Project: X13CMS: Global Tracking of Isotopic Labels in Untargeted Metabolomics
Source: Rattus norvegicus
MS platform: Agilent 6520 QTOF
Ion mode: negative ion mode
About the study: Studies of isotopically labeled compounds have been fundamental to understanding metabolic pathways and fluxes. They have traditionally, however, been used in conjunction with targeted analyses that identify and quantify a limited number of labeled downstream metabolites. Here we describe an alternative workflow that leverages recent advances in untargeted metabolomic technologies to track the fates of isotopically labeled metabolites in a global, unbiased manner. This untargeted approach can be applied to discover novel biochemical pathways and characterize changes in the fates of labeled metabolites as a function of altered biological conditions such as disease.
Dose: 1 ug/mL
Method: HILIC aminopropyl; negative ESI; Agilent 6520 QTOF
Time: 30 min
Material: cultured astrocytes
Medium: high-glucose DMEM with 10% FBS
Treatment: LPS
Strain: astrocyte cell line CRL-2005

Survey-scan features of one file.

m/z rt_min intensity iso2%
211.068 10.63 3.5e3 -
286.100 10.63 2.6e3 -
153.016 10.65 2.9e3 -
365.137 10.65 2.3e3 -
172.957 10.66 4.5e3 -
352.066 10.66 2.9e3 -
269.141 10.68 3.0e3 -
156.063 10.71 6.0e3 -
336.109 10.71 4.1e3 -
95.980 10.74 2.8e3 -
290.066 10.76 3.6e3 -
214.055 10.76 2.9e3 -
76.970 10.77 9.5e3 -
269.135 10.77 2.8e3 -
188.035 10.79 6.2e3 -
252.027 10.80 2.4e3 -
429.151 10.82 3.8e3 -
302.152 10.83 7.7e3 -
352.066 10.83 4.0e3 -
321.079 10.83 3.1e3 -
229.139 10.83 3.0e3 -
233.149 10.85 8.2e3 -
232.043 10.85 2.5e3 -
274.060 10.87 4.5e3 -
168.054 10.87 2.8e3 -
213.061 10.88 4.0e3 -
256.133 10.90 3.8e3 -
361.116 10.91 3.0e3 -
229.134 10.93 2.6e3 -
442.174 10.94 2.3e3 -
412.123 10.96 2.2e3 -
323.103 10.97 2.6e3 -
234.041 10.97 2.5e3 -
85.029 10.97 2.3e3 -
347.108 11.02 6.8e3 -
288.101 11.02 4.0e3 -
214.055 11.02 2.9e3 -
289.104 11.02 2.5e3 -
226.068 11.02 2.4e3 -
281.146 11.02 2.4e3 -
350.088 11.05 6.2e3 -
315.094 11.05 3.0e3 -
351.121 11.07 3.0e3 -
265.121 11.08 4.2e3 -
396.095 11.08 4.1e3 -
226.069 11.08 2.4e3 -
451.134 11.10 2.8e3 -
229.135 11.10 2.3e3 -
323.103 11.12 2.9e3 -
157.105 11.12 2.3e3 -
428.173 11.15 3.5e3 -
168.051 11.15 2.9e3 -
346.129 11.15 2.7e3 -
405.126 11.16 6.8e3 -
396.100 11.18 3.1e3 -
227.199 11.19 3.2e3 -
391.144 11.21 2.3e3 -
323.099 11.22 3.0e3 -
289.101 11.22 2.5e3 -
460.147 11.24 6.6e3 -
459.142 11.27 3.7e3 -
246.071 11.27 3.1e3 -
225.064 11.29 8.8e3 -
600.183 11.29 2.6e3 -
320.077 11.30 2.3e3 -
375.117 11.32 5.7e3 -
368.158 11.32 3.8e3 -
317.123 11.32 3.4e3 -
332.102 11.32 2.8e3 -
123.048 11.32 2.7e3 -
302.146 11.35 5.7e3 -
362.113 11.35 2.5e3 -
214.053 11.37 2.7e3 -
151.045 11.38 3.3e3 -
157.113 11.38 2.8e3 -
100.040 11.40 6.5e3 -
157.001 11.40 3.0e3 -
343.146 11.41 3.9e3 -
378.132 11.41 3.0e3 -
280.083 11.41 2.9e3 -
527.164 11.43 3.9e3 -
320.158 11.44 7.8e3 -
306.066 11.44 3.0e3 -
514.157 11.44 2.9e3 -
128.035 11.44 2.8e3 -
331.109 11.46 2.6e3 -
157.109 11.46 2.5e3 -
430.156 11.47 6.8e3 -
361.109 11.47 5.5e3 -
339.119 11.49 3.4e3 -
300.081 11.49 2.7e3 -
531.179 11.49 2.5e3 -
289.101 11.49 2.3e3 -
321.084 11.49 2.2e3 -
92.034 11.51 6.6e3 -
353.134 11.51 3.8e3 -
655.222 11.51 2.4e3 -
355.066 11.52 6.0e3 -
389.162 11.52 6.0e3 -
735.252 11.52 2.3e3 -
